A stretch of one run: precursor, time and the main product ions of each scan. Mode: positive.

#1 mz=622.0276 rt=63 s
245.9473 | 1; 267.9543 | 2; 289.9519 | 2;
290.9388 | 2; 331.9621 | 4; 333.9616 | 1;
349.9681 | 1; 351.9666 | 3; 391.9802 | 1;
393.9714 | 3; 413.9777 | 3; 415.9748 | 2;
455.9917 | 3; 457.9868 | 1; 475.9961 | 2;
477.9890 | 6; 478.9826 | 1; 540.0093 | 13;
541.0144 | 2; 558.0178 | 5; 559.0168 | 1;
622.0308 | 100

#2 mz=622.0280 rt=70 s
188.0902 | 2; 245.9473 | 1; 247.9448 | 1;
269.9443 | 2; 274.9426 | 2; 287.9536 | 2;
289.9552 | 3; 290.9348 | 2; 329.9669 | 1;
331.9579 | 3; 351.9691 | 2; 373.9673 | 2;
393.9771 | 5; 413.9837 | 4; 415.9753 | 3;
455.9923 | 3; 475.9978 | 4; 477.9910 | 7;
540.0070 | 18; 541.0034 | 2; 558.0146 | 6;
622.0288 | 100

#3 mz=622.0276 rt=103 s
126.0098 | 2; 269.9510 | 1; 274.9411 | 1;
289.9506 | 2; 291.9504 | 1; 329.9618 | 1;
331.9575 | 3; 333.9509 | 2; 349.9730 | 1;
351.9696 | 2; 393.9770 | 4; 395.9722 | 1;
413.9794 | 4; 415.9751 | 2; 455.9894 | 3;
457.9758 | 1; 475.9951 | 6; 477.9906 | 6;
540.0080 | 16; 541.0095 | 1; 558.0156 | 5;
622.0305 | 100

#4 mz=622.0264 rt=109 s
245.9449 | 1; 267.9554 | 1; 274.9415 | 1;
287.9584 | 1; 289.9567 | 2; 290.9352 | 2;
309.9569 | 1; 331.9626 | 3; 351.9654 | 2;
371.9725 | 1; 393.9744 | 6; 411.9883 | 1;
413.9858 | 3; 415.9777 | 3; 455.9906 | 3;
475.9985 | 4; 477.9918 | 6; 478.9868 | 2;
540.0081 | 18; 541.0089 | 2; 558.0201 | 5;
622.0299 | 100

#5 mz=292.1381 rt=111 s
110.0924 | 4; 118.0847 | 12; 119.0694 | 5;
130.0840 | 4; 132.0992 | 12; 136.0955 | 9;
144.0970 | 14; 146.0777 | 49; 147.0807 | 6;
159.1093 | 14; 170.0757 | 11; 188.0845 | 100;
189.0878 | 13

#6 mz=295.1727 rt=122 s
91.0756 | 43; 107.0694 | 8; 118.0848 | 13;
119.0696 | 46; 120.0985 | 8; 136.0941 | 100;
137.0961 | 13; 146.0775 | 4

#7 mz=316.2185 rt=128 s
102.1122 | 17; 114.1110 | 30; 123.1373 | 8;
128.1255 | 3; 136.0920 | 3; 159.1277 | 100;
160.1277 | 4

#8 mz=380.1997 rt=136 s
127.1059 | 7; 130.0691 | 11; 147.0919 | 4;
155.0999 | 7; 183.1453 | 14; 195.0918 | 5;
200.1668 | 9; 211.1553 | 5; 212.1156 | 4;
213.1023 | 14; 227.1284 | 10; 255.1205 | 19;
272.1450 | 100; 273.1493 | 11; 274.1508 | 4;
315.1877 | 48; 316.1906 | 11; 358.1578 | 5;
375.1883 | 31; 376.1857 | 7

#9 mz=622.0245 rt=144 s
126.0109 | 11; 155.0999 | 9; 244.1460 | 18;
247.9435 | 11; 274.9448 | 10; 287.9619 | 10;
289.9542 | 13; 311.9627 | 11; 331.9638 | 16;
341.1917 | 9; 351.9741 | 12; 352.9558 | 10;
393.9778 | 34; 413.9868 | 22; 415.9801 | 16;
455.9941 | 23; 457.9942 | 10; 476.0015 | 24;
477.9942 | 42; 540.0126 | 100; 541.0185 | 10;
558.0202 | 43

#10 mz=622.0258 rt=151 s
127.1047 | 2; 155.0997 | 1; 171.0917 | 3;
189.1002 | 2; 244.1396 | 2; 269.9445 | 2;
274.9473 | 2; 289.9533 | 2; 290.9381 | 2;
329.9705 | 2; 331.9604 | 4; 353.9598 | 1;
393.9777 | 5; 413.9822 | 3; 415.9796 | 2;
455.9917 | 4; 475.9981 | 5; 477.9918 | 8;
540.0093 | 15; 541.0079 | 2; 558.0154 | 6;
622.0310 | 100

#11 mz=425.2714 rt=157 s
98.0822 | 5; 116.0916 | 7; 119.0714 | 8;
120.1013 | 5; 129.1189 | 5; 136.0939 | 61;
137.0979 | 5; 169.1486 | 19; 181.1120 | 21;
183.1624 | 28; 197.1428 | 23; 202.0978 | 7;
209.1365 | 5; 211.1579 | 100; 212.1609 | 42;
215.1513 | 16; 242.1606 | 26; 243.1458 | 15;
258.0883 | 6; 275.1099 | 5; 310.2193 | 5;
312.2000 | 4

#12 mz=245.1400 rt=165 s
98.0804 | 5; 103.0762 | 16; 120.1004 | 61;
121.1046 | 6; 153.0834 | 15; 154.0912 | 100;
155.0953 | 8; 172.1283 | 12; 173.1289 | 5;
217.1436 | 12; 245.1401 | 11

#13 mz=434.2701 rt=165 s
110.0907 | 13; 118.0880 | 13; 129.1217 | 30;
130.0689 | 17; 147.0934 | 41; 169.1386 | 15;
198.1381 | 12; 216.1465 | 30; 217.1489 | 17;
226.1332 | 14; 227.1157 | 24; 244.1407 | 100;
245.1474 | 19; 253.1695 | 15; 254.1629 | 13;
256.1747 | 15; 263.1485 | 16; 270.1909 | 18;
297.2012 | 24; 315.2115 | 21; 353.2246 | 14;
369.2525 | 13

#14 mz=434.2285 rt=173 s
110.0931 | 74; 120.1013 | 21; 129.1216 | 68;
166.0805 | 26; 176.1337 | 32; 181.0768 | 15;
202.1242 | 19; 207.1635 | 30; 209.1025 | 17;
221.1500 | 16; 226.1327 | 46; 234.1370 | 14;
235.1327 | 18; 244.1398 | 18; 251.1621 | 22;
263.1493 | 100; 264.1521 | 19; 289.1673 | 32;
319.1515 | 15; 337.1584 | 19; 355.1640 | 19;
361.2433 | 15

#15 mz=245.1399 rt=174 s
98.0806 | 13; 103.0738 | 13; 112.0518 | 5;
120.1012 | 51; 121.1042 | 9; 137.0922 | 4;
153.0827 | 16; 154.0903 | 100; 155.0957 | 7;
172.1261 | 22; 217.1489 | 8; 245.1429 | 5

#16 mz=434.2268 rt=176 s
110.0921 | 64; 120.1009 | 17; 129.1222 | 69;
166.0829 | 18; 176.1335 | 39; 181.0812 | 14;
207.1635 | 28; 221.1511 | 13; 223.1662 | 16;
226.1313 | 35; 234.1384 | 19; 235.1314 | 13;
244.1408 | 18; 251.1641 | 36; 263.1497 | 100;
264.1526 | 24; 289.1689 | 18; 302.1641 | 21;
337.1611 | 20; 351.2589 | 13; 355.1684 | 26;
364.1839 | 20

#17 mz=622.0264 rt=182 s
183.1639 | 2; 189.0999 | 2; 197.1453 | 2;
226.1327 | 1; 274.9433 | 2; 280.1776 | 2;
289.9550 | 2; 291.9476 | 3; 331.9598 | 4;
351.9704 | 2; 353.9622 | 1; 373.9689 | 1;
393.9791 | 6; 413.9791 | 4; 415.9791 | 2;
455.9931 | 3; 457.9792 | 2; 475.9970 | 5;
477.9930 | 7; 540.0080 | 16; 558.0187 | 5;
622.0303 | 100

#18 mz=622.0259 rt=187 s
120.0991 | 2; 171.0950 | 2; 189.1010 | 2;
229.1653 | 2; 267.9500 | 1; 269.9449 | 2;
274.9429 | 2; 289.9533 | 3; 290.9354 | 2;
331.9614 | 3; 333.9529 | 2; 351.9691 | 2;
393.9778 | 4; 413.9821 | 3; 415.9771 | 2;
455.9901 | 3; 475.9988 | 3; 477.9909 | 8;
540.0081 | 16; 541.0080 | 2; 558.0176 | 6;
622.0308 | 100

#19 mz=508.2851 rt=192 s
120.1005 | 7; 136.0947 | 48; 137.0981 | 6;
147.1300 | 5; 155.0978 | 22; 183.1640 | 18;
217.1452 | 31; 226.1634 | 7; 229.1655 | 100;
230.1687 | 19; 233.1390 | 14; 240.1810 | 7;
244.1759 | 33; 245.1450 | 10; 249.1712 | 14;
252.1432 | 17; 261.1349 | 6; 304.7023 | 8;
337.2299 | 45; 338.2347 | 7; 365.2249 | 12;
399.2041 | 4

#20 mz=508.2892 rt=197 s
120.1009 | 18; 127.1064 | 11; 136.0941 | 41;
147.1290 | 13; 155.0995 | 64; 183.1646 | 39;
217.1468 | 68; 218.1518 | 11; 226.1671 | 19;
233.1411 | 26; 240.1835 | 23; 244.1781 | 87;
245.1483 | 23; 252.1460 | 40; 261.1345 | 21;
304.7047 | 11; 337.2315 | 100; 338.2336 | 18;
365.2260 | 47; 366.2270 | 11; 399.2085 | 12;
484.2946 | 10

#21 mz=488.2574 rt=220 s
116.0916 | 80; 120.1029 | 36; 129.1214 | 52;
136.0946 | 36; 169.1481 | 33; 195.1248 | 22;
197.1433 | 17; 213.1369 | 16; 217.1476 | 56;
226.1659 | 100; 227.1179 | 59; 240.1474 | 34;
245.1402 | 37; 258.1528 | 26; 261.1239 | 13;
264.1761 | 14; 326.1823 | 19; 355.2038 | 13;
371.1949 | 18; 372.1805 | 13; 376.1718 | 18;
389.2048 | 36

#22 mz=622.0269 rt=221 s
120.1019 | 4; 171.0929 | 6; 189.0992 | 4;
233.1752 | 5; 261.1675 | 2; 279.1823 | 3;
289.9531 | 3; 290.1566 | 2; 318.1722 | 3;
331.9597 | 3; 351.9672 | 3; 393.9753 | 4;
413.9788 | 4; 415.9771 | 3; 449.2436 | 3;
455.9907 | 4; 475.9964 | 4; 477.9927 | 7;
540.0080 | 16; 541.0096 | 2; 558.0161 | 6;
622.0313 | 100

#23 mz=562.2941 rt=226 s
120.1009 | 28; 129.1217 | 14; 169.1491 | 11;
181.1177 | 9; 197.1409 | 12; 209.1051 | 7;
217.1446 | 18; 226.1653 | 36; 245.1417 | 13;
261.1331 | 10; 263.1487 | 100; 264.1517 | 17;
303.1813 | 15; 326.1808 | 17; 355.2132 | 9;
371.2076 | 8; 373.2307 | 17; 389.2260 | 16;
508.2928 | 7; 518.2761 | 8; 536.2868 | 15;
537.2901 | 8

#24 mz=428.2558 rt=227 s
169.1491 | 29; 171.1293 | 27; 181.1154 | 10;
184.1475 | 8; 197.1422 | 46; 198.1448 | 7;
199.1228 | 54; 202.1223 | 13; 263.1499 | 38;
279.1797 | 7; 280.1758 | 27; 284.6929 | 11;
285.1931 | 11; 296.2057 | 43; 298.1866 | 100;
299.1880 | 13; 360.1969 | 7; 369.2574 | 18;
379.2393 | 9; 395.2651 | 6; 397.2498 | 56;
398.2527 | 10

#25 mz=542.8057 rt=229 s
119.1022 | 8; 169.1470 | 14; 197.1407 | 31;
198.1424 | 4; 202.1339 | 6; 213.0993 | 6;
230.1265 | 20; 263.1489 | 100; 264.1516 | 18;
268.2022 | 5; 280.1779 | 6; 296.2061 | 34;
297.2099 | 6; 298.1856 | 13; 331.1670 | 13;
360.1989 | 61; 361.2010 | 12; 367.2765 | 4;
384.1967 | 5; 385.2073 | 6; 397.2522 | 7;
509.2684 | 5

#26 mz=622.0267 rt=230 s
189.1039 | 1; 211.1571 | 2; 229.1617 | 2;
263.1518 | 2; 274.9423 | 2; 287.9639 | 2;
289.9580 | 2; 290.9366 | 2; 318.1845 | 2;
331.9643 | 2; 351.9690 | 2; 373.9767 | 1;
393.9747 | 5; 413.9850 | 3; 415.9772 | 2;
455.9927 | 4; 457.9863 | 2; 475.9991 | 4;
477.9904 | 7; 540.0073 | 17; 558.0198 | 7;
622.0295 | 100

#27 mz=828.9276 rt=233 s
115.1068 | 7; 181.1137 | 6; 198.1372 | 6;
209.1071 | 8; 226.1317 | 21; 244.1411 | 43;
245.1426 | 7; 296.1708 | 4; 323.1790 | 10;
341.1899 | 100; 342.1927 | 16; 367.2401 | 5;
395.2323 | 10; 406.2134 | 9; 434.2080 | 20;
435.2079 | 5; 436.2551 | 5; 488.2532 | 4;
526.2723 | 9; 531.2561 | 7; 645.3456 | 5;
673.3380 | 9

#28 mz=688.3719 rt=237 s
116.0914 | 12; 155.0980 | 17; 169.1494 | 89;
170.1500 | 13; 197.1421 | 29; 229.1715 | 10;
241.0949 | 16; 251.1582 | 10; 310.1467 | 10;
320.1321 | 10; 336.2089 | 8; 338.1423 | 100;
339.1432 | 16; 360.1985 | 9; 385.2307 | 10;
391.1978 | 12; 409.2138 | 59; 410.2410 | 9;
437.2048 | 57; 438.2109 | 14; 573.3168 | 13;
683.4041 | 8

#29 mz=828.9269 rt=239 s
115.1058 | 6; 181.1109 | 5; 198.1386 | 5;
209.1064 | 10; 226.1317 | 24; 244.1407 | 39;
245.1417 | 8; 263.1486 | 6; 278.1595 | 5;
296.1685 | 5; 323.1819 | 9; 341.1897 | 100;
342.1933 | 15; 395.2350 | 9; 406.2140 | 9;
434.2068 | 20; 435.2073 | 4; 436.2567 | 5;
526.2704 | 10; 531.2610 | 6; 645.3455 | 5;
673.3394 | 11

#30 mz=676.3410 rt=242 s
120.1008 | 7; 129.1231 | 9; 136.0943 | 5;
166.1015 | 8; 169.1495 | 8; 181.1132 | 12;
197.1424 | 7; 201.1210 | 6; 209.1059 | 9;
217.1461 | 14; 226.1671 | 30; 227.1669 | 5;
229.1128 | 10; 245.1396 | 14; 263.1491 | 100;
264.1543 | 18; 298.1859 | 4; 326.1809 | 11;
373.2294 | 4; 376.1733 | 19; 389.2248 | 13;
431.2260 | 5

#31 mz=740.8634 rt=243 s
129.1222 | 8; 166.1020 | 7; 167.0991 | 5;
181.1128 | 5; 185.1066 | 14; 197.1425 | 5;
209.1051 | 10; 217.1465 | 36; 226.1671 | 25;
227.1657 | 5; 233.1063 | 20; 245.1380 | 17;
261.1021 | 13; 263.1494 | 100; 264.1519 | 19;
326.1828 | 12; 360.1991 | 4; 389.2269 | 12;
470.2770 | 4; 588.3047 | 6; 633.3421 | 7;
714.3849 | 7

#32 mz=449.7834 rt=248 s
112.1089 | 8; 115.1067 | 6; 120.1011 | 5;
142.1154 | 10; 155.0988 | 13; 157.1259 | 8;
169.1250 | 18; 183.1640 | 13; 186.1483 | 6;
197.1174 | 28; 214.1439 | 36; 217.1475 | 12;
231.1827 | 11; 294.1631 | 8; 311.1900 | 16;
413.2347 | 38; 414.2377 | 10; 430.2610 | 100;
431.2627 | 27; 432.2654 | 5; 441.2286 | 16;
442.2335 | 5

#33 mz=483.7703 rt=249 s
140.0897 | 12; 169.1498 | 46; 197.1424 | 66;
263.1495 | 100; 264.1489 | 17; 268.2091 | 7;
292.1377 | 14; 294.1907 | 13; 296.2075 | 87;
297.2089 | 15; 310.1490 | 26; 311.1523 | 7;
360.1984 | 42; 361.1992 | 11; 365.2560 | 9;
367.2745 | 10; 381.2172 | 25; 382.2197 | 9;
393.2525 | 15; 395.2687 | 34; 396.2734 | 12;
409.2105 | 24

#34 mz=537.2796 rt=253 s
120.1012 | 15; 129.1222 | 30; 136.0937 | 11;
169.1488 | 26; 181.1176 | 17; 197.1413 | 14;
209.1056 | 11; 217.1478 | 34; 226.1672 | 52;
227.1707 | 11; 240.1448 | 31; 245.1405 | 25;
258.1569 | 12; 261.1302 | 9; 263.1485 | 100;
264.1538 | 19; 326.1766 | 19; 355.2022 | 11;
361.2233 | 11; 371.1959 | 20; 372.1750 | 9;
389.2022 | 31

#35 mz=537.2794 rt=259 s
120.1011 | 15; 129.1225 | 38; 136.0940 | 14;
169.1495 | 21; 195.1272 | 10; 197.1416 | 15;
209.1051 | 14; 213.1382 | 11; 217.1472 | 36;
226.1671 | 54; 227.1672 | 14; 240.1492 | 28;
241.1326 | 12; 245.1401 | 34; 258.1545 | 14;
263.1494 | 100; 264.1544 | 16; 326.1806 | 22;
355.2003 | 11; 360.1953 | 10; 371.1977 | 16;
389.2006 | 25

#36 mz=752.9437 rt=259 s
183.1619 | 4; 195.1272 | 4; 197.1429 | 3;
211.1570 | 5; 263.1499 | 56; 264.1519 | 10;
308.2042 | 5; 360.1992 | 100; 361.2015 | 19;
362.2084 | 3; 409.2467 | 4; 537.3055 | 3;
638.3508 | 4

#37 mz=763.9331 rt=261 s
98.0814 | 3; 126.0755 | 3; 183.1637 | 12;
195.1250 | 4; 197.1418 | 5; 211.1576 | 15;
213.1398 | 3; 263.1495 | 48; 264.1513 | 10;
308.2019 | 6; 360.1975 | 100; 361.2029 | 27;
362.1995 | 4; 382.1773 | 7; 409.2489 | 4;
527.8017 | 3; 707.4002 | 14; 707.9031 | 12;
708.3986 | 6

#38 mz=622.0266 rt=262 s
126.0095 | 1; 129.1205 | 1; 245.9503 | 1;
269.9505 | 2; 274.9430 | 1; 289.9552 | 2;
331.9645 | 3; 349.9705 | 1; 351.9671 | 2;
353.9622 | 2; 393.9773 | 5; 395.9719 | 1;
413.9848 | 2; 415.9771 | 3; 455.9883 | 3;
457.9820 | 1; 475.9944 | 4; 477.9945 | 7;
540.0098 | 16; 541.0076 | 2; 558.0178 | 6;
622.0306 | 100

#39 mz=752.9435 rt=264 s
195.1253 | 5; 211.1584 | 5; 263.1493 | 54;
264.1525 | 9; 308.2053 | 4; 360.1979 | 100;
361.2005 | 19; 409.2514 | 4; 638.3535 | 5;
751.4379 | 3

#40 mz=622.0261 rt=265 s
126.0135 | 1; 247.9463 | 1; 269.9486 | 1;
289.9511 | 2; 309.9626 | 1; 329.9650 | 2;
331.9623 | 4; 349.9710 | 2; 351.9698 | 2;
352.9509 | 1; 393.9774 | 5; 411.9842 | 2;
413.9798 | 3; 415.9780 | 2; 455.9920 | 2;
475.9964 | 5; 477.9926 | 8; 478.9936 | 1;
540.0079 | 18; 541.0092 | 2; 558.0195 | 5;
622.0305 | 100

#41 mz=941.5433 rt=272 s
136.0945 | 31; 169.1492 | 14; 181.1134 | 27;
183.1641 | 12; 197.1411 | 20; 211.1588 | 20;
231.1846 | 22; 258.1193 | 12; 264.1466 | 9;
275.1097 | 19; 292.1379 | 100; 293.1384 | 20;
310.2236 | 15; 324.2375 | 18; 421.1756 | 80;
422.1758 | 20; 441.3080 | 39; 442.3138 | 9;
615.8780 | 15; 617.2952 | 9; 730.3749 | 10;
730.9633 | 10

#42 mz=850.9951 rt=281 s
169.1491 | 31; 183.1650 | 15; 197.1413 | 11;
211.1580 | 26; 231.1833 | 50; 310.2203 | 7;
324.2356 | 16; 338.1425 | 47; 339.1440 | 10;
409.2127 | 53; 410.2196 | 12; 437.2076 | 100;
438.2101 | 23; 441.3114 | 28; 442.3104 | 7;
461.2737 | 12; 510.8047 | 7; 550.2899 | 22;
551.2913 | 8; 607.3085 | 10; 615.8753 | 6;
711.3968 | 6

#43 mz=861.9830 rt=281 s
169.1500 | 33; 183.1645 | 17; 197.1428 | 13;
211.1597 | 20; 231.1843 | 46; 324.2344 | 14;
338.1431 | 53; 339.1432 | 11; 409.2155 | 42;
410.2175 | 12; 437.2072 | 88; 438.2086 | 25;
441.3100 | 24; 500.2878 | 13; 550.2883 | 16;
630.8459 | 11; 649.8214 | 16; 741.9389 | 10;
755.3917 | 14; 755.8919 | 10; 812.9537 | 11;
861.9875 | 100

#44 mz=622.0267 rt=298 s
269.9485 | 1; 274.9432 | 1; 288.9384 | 1;
289.9566 | 2; 290.9358 | 1; 309.9626 | 1;
329.9707 | 2; 331.9620 | 4; 351.9686 | 2;
393.9761 | 5; 413.9831 | 3; 415.9764 | 3;
416.9654 | 1; 455.9896 | 4; 475.9974 | 5;
477.9922 | 6; 478.9940 | 1; 540.0082 | 16;
541.0065 | 2; 558.0145 | 5; 559.0136 | 1;
622.0301 | 100

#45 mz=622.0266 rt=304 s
269.9491 | 2; 274.9455 | 1; 287.9540 | 2;
289.9536 | 2; 290.9377 | 1; 311.9567 | 2;
329.9685 | 2; 331.9617 | 3; 333.9573 | 1;
351.9652 | 3; 353.9670 | 1; 393.9741 | 4;
413.9791 | 4; 415.9772 | 3; 455.9931 | 4;
457.9837 | 1; 475.9955 | 6; 477.9904 | 6;
540.0053 | 20; 541.0105 | 2; 558.0167 | 5;
622.0307 | 100

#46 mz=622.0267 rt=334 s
126.0104 | 2; 269.9447 | 2; 289.9519 | 3;
290.9357 | 2; 311.9599 | 2; 329.9656 | 2;
331.9624 | 5; 351.9676 | 2; 373.9703 | 2;
391.9781 | 2; 393.9738 | 7; 413.9824 | 5;
415.9818 | 3; 416.9601 | 2; 455.9902 | 5;
475.9949 | 4; 477.9933 | 8; 478.9893 | 1;
540.0082 | 20; 541.0094 | 2; 558.0197 | 7;
622.0303 | 100

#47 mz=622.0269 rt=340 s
267.9558 | 1; 269.9469 | 2; 274.9421 | 1;
287.9557 | 1; 289.9518 | 2; 291.9469 | 1;
311.9582 | 3; 331.9621 | 3; 351.9718 | 2;
353.9648 | 1; 391.9798 | 1; 393.9763 | 4;
413.9781 | 5; 415.9790 | 3; 455.9909 | 4;
457.9803 | 1; 475.9993 | 3; 477.9899 | 7;
540.0081 | 17; 541.0075 | 2; 558.0181 | 7;
622.0294 | 100

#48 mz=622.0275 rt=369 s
126.0116 | 1; 269.9461 | 2; 274.9409 | 1;
287.9558 | 2; 289.9532 | 2; 309.9619 | 2;
331.9603 | 3; 349.9709 | 2; 351.9728 | 1;
352.9447 | 1; 373.9766 | 1; 393.9742 | 5;
413.9772 | 3; 415.9789 | 3; 455.9922 | 4;
457.9857 | 2; 475.9944 | 5; 477.9921 | 8;
540.0048 | 18; 541.0095 | 2; 558.0203 | 5;
622.0289 | 100

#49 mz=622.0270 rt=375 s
245.9502 | 1; 267.9474 | 1; 269.9449 | 1;
289.9542 | 3; 291.9439 | 2; 311.9536 | 2;
329.9685 | 1; 331.9599 | 4; 333.9543 | 1;
351.9677 | 2; 393.9767 | 5; 413.9765 | 2;
415.9798 | 2; 455.9924 | 5; 457.9877 | 2;
475.9958 | 5; 477.9899 | 6; 540.0087 | 15;
541.0138 | 2; 558.0202 | 6; 622.0305 | 100

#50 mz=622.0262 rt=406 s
227.9414 | 1; 247.9450 | 2; 269.9482 | 3;
287.9570 | 2; 289.9565 | 2; 292.9369 | 1;
329.9621 | 2; 331.9604 | 3; 351.9676 | 2;
353.9552 | 2; 393.9734 | 6; 411.9874 | 1;
413.9802 | 4; 415.9739 | 3; 455.9930 | 2;
457.9893 | 2; 475.9909 | 4; 477.9910 | 8;
540.0076 | 17; 541.0161 | 3; 558.0172 | 8;
622.0289 | 100

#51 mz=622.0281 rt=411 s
269.9502 | 2; 274.9404 | 1; 287.9626 | 1;
289.9595 | 2; 290.9357 | 3; 331.9637 | 4;
349.9776 | 2; 351.9708 | 2; 353.9601 | 1;
393.9786 | 4; 413.9818 | 3; 415.9789 | 2;
455.9883 | 4; 475.9955 | 5; 477.9878 | 6;
540.0095 | 18; 541.0093 | 4; 558.0220 | 6;
622.0316 | 100

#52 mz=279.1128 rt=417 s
105.0538 | 5; 152.0777 | 17; 165.0866 | 19;
166.0927 | 9; 167.1018 | 100; 168.1022 | 17;
176.0766 | 6; 177.0850 | 46; 178.0926 | 46;
179.0993 | 15; 181.0778 | 4; 194.0861 | 16;
195.0945 | 57; 196.0950 | 8; 205.0882 | 19;
223.0893 | 22; 224.0942 | 4

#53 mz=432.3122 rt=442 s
91.0754 | 3; 172.1280 | 14; 200.1215 | 11;
218.1305 | 53; 219.1361 | 5; 246.1230 | 11;
264.1365 | 3; 386.3119 | 100; 387.3128 | 27;
388.3144 | 5; 432.3122 | 12

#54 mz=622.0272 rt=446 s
287.9589 | 2; 289.9526 | 2; 292.9377 | 2;
331.9596 | 4; 351.9656 | 2; 353.9602 | 2;
393.9759 | 5; 413.9789 | 2; 415.9745 | 2;
455.9890 | 5; 457.9859 | 2; 475.9964 | 4;
477.9931 | 6; 540.0045 | 15; 541.0105 | 1;
558.0192 | 6; 622.0295 | 100

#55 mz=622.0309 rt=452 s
247.9440 | 1; 269.9502 | 3; 274.9402 | 1;
287.9541 | 1; 289.9571 | 3; 331.9641 | 3;
351.9672 | 2; 353.9633 | 1; 393.9784 | 6;
413.9795 | 2; 415.9783 | 3; 455.9928 | 4;
457.9836 | 1; 475.9991 | 4; 477.9914 | 7;
478.9910 | 2; 540.0090 | 14; 541.0125 | 2;
558.0186 | 4; 622.0317 | 100

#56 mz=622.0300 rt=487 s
269.9456 | 2; 287.9591 | 2; 289.9517 | 2;
329.9663 | 2; 331.9630 | 3; 333.9625 | 2;
349.9721 | 2; 351.9634 | 2; 373.9695 | 2;
393.9756 | 4; 413.9813 | 4; 415.9825 | 3;
455.9917 | 5; 475.9938 | 4; 477.9895 | 7;
540.0088 | 17; 541.0125 | 2; 558.0211 | 5;
619.4441 | 2; 622.0312 | 100

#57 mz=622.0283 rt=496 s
267.9503 | 3; 269.9525 | 2; 289.9529 | 3;
291.9451 | 2; 331.9597 | 5; 333.9612 | 2;
351.9711 | 3; 393.9787 | 5; 413.9800 | 3;
415.9797 | 3; 455.9872 | 4; 475.9944 | 4;
477.9915 | 10; 540.0052 | 18; 541.0069 | 3;
558.0187 | 6; 622.0298 | 100

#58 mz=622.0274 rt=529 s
269.9507 | 2; 289.9494 | 3; 290.9344 | 2;
329.9600 | 2; 331.9602 | 4; 351.9710 | 3;
353.9546 | 2; 393.9753 | 6; 413.9783 | 3;
415.9798 | 2; 455.9930 | 4; 457.9876 | 2;
475.9948 | 3; 477.9903 | 7; 478.9929 | 2;
540.0084 | 17; 541.0021 | 3; 558.0143 | 6;
622.0293 | 100

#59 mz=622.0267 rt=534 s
247.9428 | 2; 269.9447 | 2; 289.9526 | 2;
331.9605 | 3; 351.9681 | 2; 353.9580 | 1;
393.9735 | 6; 413.9830 | 4; 415.9760 | 3;
455.9928 | 3; 475.9980 | 4; 477.9909 | 7;
497.2801 | 3; 540.0089 | 15; 541.0051 | 3;
558.0172 | 8; 601.1038 | 2; 622.0310 | 100

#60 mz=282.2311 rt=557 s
106.0856 | 1; 134.1153 | 35; 135.1193 | 4;
210.1411 | 9; 211.1481 | 12; 212.1514 | 2;
282.2319 | 100

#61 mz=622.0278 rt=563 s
269.9476 | 2; 290.9344 | 2; 329.9675 | 2;
331.9620 | 2; 351.9683 | 2; 393.9760 | 5;
413.9814 | 2; 415.9784 | 2; 455.9923 | 2;
475.9953 | 3; 477.9911 | 6; 478.9930 | 2;
540.0076 | 12; 541.0063 | 2; 558.0174 | 4;
622.0295 | 100

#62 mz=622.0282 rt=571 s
245.9444 | 3; 247.9406 | 2; 248.9861 | 2;
269.9467 | 3; 274.9434 | 2; 287.9539 | 3;
289.9521 | 2; 331.9625 | 4; 351.9658 | 3;
353.9727 | 2; 373.9676 | 2; 393.9782 | 5;
413.9755 | 4; 415.9734 | 2; 455.9907 | 3;
475.9887 | 6; 477.9909 | 6; 540.0078 | 17;
541.0095 | 2; 558.0137 | 5; 622.0289 | 100

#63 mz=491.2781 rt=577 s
250.0754 | 24; 267.0343 | 22; 306.1347 | 30;
307.1365 | 4; 323.0960 | 13; 362.1932 | 100;
363.1932 | 24; 379.1559 | 9; 418.2534 | 39;
419.2582 | 8; 474.3141 | 4

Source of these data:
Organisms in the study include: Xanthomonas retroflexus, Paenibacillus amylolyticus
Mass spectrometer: microTOF LC
Preparation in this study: Agar plugs extracted with methanol, butanol and ethyl acetate, pooled, dried and redissolved in 20% methanol. Kinetex C18 column, water/acetonitrile with formic acid gradient, micrOTOF-Q II, positive ESI, data-dependent MS/MS.
Sample: time: 24 h; extract: pooled methanol, butanol and ethyl acetate; medium: 50% tryptic soy agar
Dataset: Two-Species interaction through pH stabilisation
